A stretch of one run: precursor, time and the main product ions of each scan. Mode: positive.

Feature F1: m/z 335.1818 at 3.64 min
#Mass,RA
335.185,999
247.155,295
171.167,290
306.169,273
135.082,265
305.281,265
205.164,256
247.117,256
282.084,252
276.116,243
293.171,235
317.311,235
190.071,226
127.115,222
121.098,218
171.120,209
266.105,209
228.149,196
268.921,192
299.213,188
333.189,188
233.112,184
259.145,184
135.038,179
276.069,179
289.099,175
302.042,175
300.239,171

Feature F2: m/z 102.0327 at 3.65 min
#Mass,RA
88.023,999
79.016,712
97.032,473
90.005,276
83.052,261
80.022,220
84.961,220
82.021,212
92.896,93
90.887,71
100.099,63
88.991,60
97.964,41
90.861,37

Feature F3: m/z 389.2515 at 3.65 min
#Mass,RA
389.250,999
262.134,162
214.193,142
333.159,140
189.136,133
153.098,129
199.056,123
295.120,121
182.084,117
359.147,117
148.111,115
304.163,115
340.714,115
387.220,115
317.126,113
251.110,111
295.202,111
177.036,109
368.237,107
229.145,105
277.086,105
374.731,105
257.125,103
268.161,103
327.225,103
371.184,103
381.173,103
357.136,100

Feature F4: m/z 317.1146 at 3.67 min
#Mass,RA
317.115,999
231.019,669
107.049,479
158.996,423
201.007,386
185.042,381
110.025,344
150.065,330
163.046,316
167.039,316
257.131,297
133.052,293
182.992,293
149.055,288
252.098,288
301.175,283
155.030,279
87.045,274
152.012,274
130.114,270
184.999,270
263.037,265
278.031,265
110.979,260
146.019,260
299.103,256
183.047,251
241.166,251

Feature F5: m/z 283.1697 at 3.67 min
#Mass,RA
107.049,999
189.131,591
108.055,310
135.089,298
242.100,289
93.069,276
201.035,264
104.848,230
249.183,230
266.141,230
111.088,225
204.063,225
213.090,221
223.210,221
245.035,221
281.129,213
151.042,208
227.131,208
133.066,196
187.111,196
143.073,187
222.111,170
224.139,166
231.050,157
147.082,153
135.013,149
220.137,149
209.042,140

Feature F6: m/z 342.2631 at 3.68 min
#Mass,RA
342.265,999
155.107,489
181.052,489
139.081,407
97.068,402
293.164,402
123.084,345
109.100,335
195.036,335
176.111,324
207.019,324
253.129,314
271.132,309
126.096,299
127.074,299
123.119,288
165.129,288
189.019,283
323.188,278
163.033,273
308.227,268
133.082,263
181.073,263
263.140,263
164.077,258
340.156,258
143.107,252
239.130,252

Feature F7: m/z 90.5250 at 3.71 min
#Mass,RA
88.022,999
79.018,528
87.894,328

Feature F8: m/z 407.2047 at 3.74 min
#Mass,RA
407.204,999
251.131,934
405.182,607
397.675,542
293.137,529
405.214,509
336.188,503
249.089,496
175.095,464
380.156,450
373.184,431
221.119,418
342.078,418
137.058,411
224.109,411
312.659,411
389.192,398
229.058,392
133.029,385
265.087,379
124.079,372
209.993,353
366.891,346
233.012,340
143.090,333
227.185,333
239.259,333
275.082,333

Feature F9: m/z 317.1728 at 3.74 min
#Mass,RA
317.174,999
125.105,554
200.096,489
149.067,431
301.195,424
281.142,402
129.052,388
197.023,388
225.177,381
174.004,352
97.992,345
85.068,338
134.085,323
299.169,316
315.184,316
225.093,309
260.108,309
236.876,295
254.200,295
157.079,288
234.128,288
255.128,288
227.822,280
162.079,273
260.085,273
283.178,259
315.120,251
231.014,244

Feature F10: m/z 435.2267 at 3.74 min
#Mass,RA
167.070,999
153.106,722
214.132,678
177.113,660
219.114,607
286.995,607
127.070,580
320.160,553
433.276,553
267.158,544
268.070,526
419.265,517
175.077,508
374.262,508
387.130,491
231.123,482
419.236,482
418.300,473
396.133,464
191.027,455
147.038,446
170.998,446
275.270,446
291.116,446
233.069,428
137.058,419
248.013,419
349.171,419

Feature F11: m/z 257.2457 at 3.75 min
#Mass,RA
238.079,999
245.082,835
85.079,799
167.106,788
198.114,753
187.173,705
200.091,705
98.970,658
121.107,647
223.171,647
235.100,647
181.046,635
241.132,635
243.086,635
207.039,623
165.001,611
175.108,611
181.084,599
149.125,588
177.105,506
199.140,494
213.038,482
111.971,470
207.059,435
247.305,188

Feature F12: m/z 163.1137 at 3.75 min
#Mass,RA
140.057,999
127.094,973
122.048,583
125.986,539
144.006,539
119.050,504
140.038,495
142.061,495
163.113,495
145.102,469
145.034,460
153.989,460
107.046,451
139.014,433
151.066,433
141.005,424
131.049,398
149.069,398
143.989,380
105.043,318
117.069,310
152.059,274
116.068,186
134.122,168

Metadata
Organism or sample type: Homo sapiens
MS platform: maXis
Sample: method: maXis Impact, ESI positive; time: 4 months after first collection (Time2); material: phone surface swab; extract: ethanol-water (1:1)
Dataset: Trace detection 10 volunteers 4 months later Time2
Repository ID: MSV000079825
